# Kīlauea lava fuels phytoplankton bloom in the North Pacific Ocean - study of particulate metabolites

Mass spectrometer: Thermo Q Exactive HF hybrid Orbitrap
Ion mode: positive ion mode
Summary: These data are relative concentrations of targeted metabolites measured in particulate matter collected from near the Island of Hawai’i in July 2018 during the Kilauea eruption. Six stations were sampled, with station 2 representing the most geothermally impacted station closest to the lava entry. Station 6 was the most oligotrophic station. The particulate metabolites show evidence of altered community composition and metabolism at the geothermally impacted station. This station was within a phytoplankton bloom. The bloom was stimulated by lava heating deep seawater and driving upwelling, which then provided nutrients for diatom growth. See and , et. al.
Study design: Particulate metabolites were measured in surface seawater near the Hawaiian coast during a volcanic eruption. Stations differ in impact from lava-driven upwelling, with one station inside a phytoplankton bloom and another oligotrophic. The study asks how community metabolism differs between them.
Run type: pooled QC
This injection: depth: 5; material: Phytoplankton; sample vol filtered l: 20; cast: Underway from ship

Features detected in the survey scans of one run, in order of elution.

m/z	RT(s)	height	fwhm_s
111.0206	971	1.8e5	17
198.9651	972	3.7e4	163
196.0068	972	3.4e4	147
105.0451	973	1.0e5	2
714.0286	973	4.6e4	180
144.9962	974	3.4e4	3
94.5461	975	8.0e4	7
345.0027	976	4.6e4	191
144.8903	976	3.3e4	8
354.9320	976	5.7e4	129
94.5465	978	6.6e4	10
216.0963	978	4.2e4	19
314.8678	978	3.7e4	71
340.0474	980	4.5e4	184
94.5461	981	6.3e4	3
111.0206	984	1.5e5	42
144.9936	985	5.2e4	16
94.5462	986	6.3e4	5
144.9706	989	5.2e4	14
216.0952	989	3.9e4	25
713.0672	990	1.7e5	201
105.0451	991	9.9e4	3
715.0643	991	1.4e5	197
216.0964	991	4.4e4	19
297.9358	991	6.9e4	79
343.0057	995	5.9e4	196
248.1699	995	4.0e4	198
94.5463	995	5.5e4	12
105.0451	997	9.4e4	60
94.5463	999	5.3e4	9
144.9709	1000	5.3e4	6
144.9935	1003	6.0e4	12
94.5465	1004	5.9e4	6
224.9885	1007	3.9e4	216
144.9703	1011	5.9e4	3
174.1277	1011	4.9e4	253
216.0962	1012	3.5e4	28
298.7874	1014	4.1e4	117
144.9936	1022	5.1e4	6
144.9708	1024	7.1e4	6
146.9687	1024	3.3e4	7
144.9937	1028	5.8e4	8
144.9708	1031	5.8e4	4
179.0638	1032	4.3e4	108
140.1434	1032	4.3e4	90
104.1074	1034	1.6e5	99
110.5220	1035	4.9e4	3
158.1540	1037	8.7e4	208
110.5220	1038	5.4e4	4
296.7903	1039	3.9e4	112
144.9679	1039	3.5e4	12
169.0886	1042	3.9e4	61
103.9559	1043	2.8e5	218
144.9684	1043	4.1e4	8
144.9934	1045	6.2e4	15
110.5220	1051	3.8e4	6
250.9879	1055	6.2e4	144
144.9944	1057	5.3e4	8
144.9706	1057	5.0e4	3
110.5220	1063	3.2e4	5
110.5220	1065	3.3e4	2
182.8701	1066	3.8e4	47
203.9336	1068	4.0e4	69
110.5220	1068	3.5e4	4
103.9559	1068	3.2e5	12
162.9070	1069	4.6e4	70
96.9223	1071	4.3e4	178
309.1309	1071	4.1e4	87
271.2744	1071	3.5e4	107
180.8731	1073	1.1e5	61
223.8967	1073	6.6e4	59
201.1499	1074	5.6e4	75
158.9978	1074	3.2e4	151
110.5219	1074	3.3e4	2
190.9019	1075	5.8e4	30
396.7157	1075	3.5e4	72
225.1961	1075	7.1e4	126
262.9262	1075	5.7e4	53
398.7128	1075	3.5e4	63
144.5328	1075	3.5e4	4
145.4334	1075	3.3e4	4
136.0216	1076	1.4e5	39
173.0785	1076	3.6e4	64
221.8997	1076	2.1e5	66
425.2875	1076	1.3e5	89
365.1360	1076	5.7e4	37
420.3321	1076	3.6e4	77
812.9927	1076	3.2e4	78
170.0964	1076	2.2e5	110
113.0712	1076	5.4e4	2
217.1046	1077	6.5e4	82
145.9792	1077	1.7e5	434
105.9540	1077	1.7e5	340
218.1571	1077	5.5e4	73
180.0893	1078	1.3e5	1
265.1408	1078	1.2e5	2
103.0506	1078	1.1e5	1
279.1565	1079	1.1e5	2
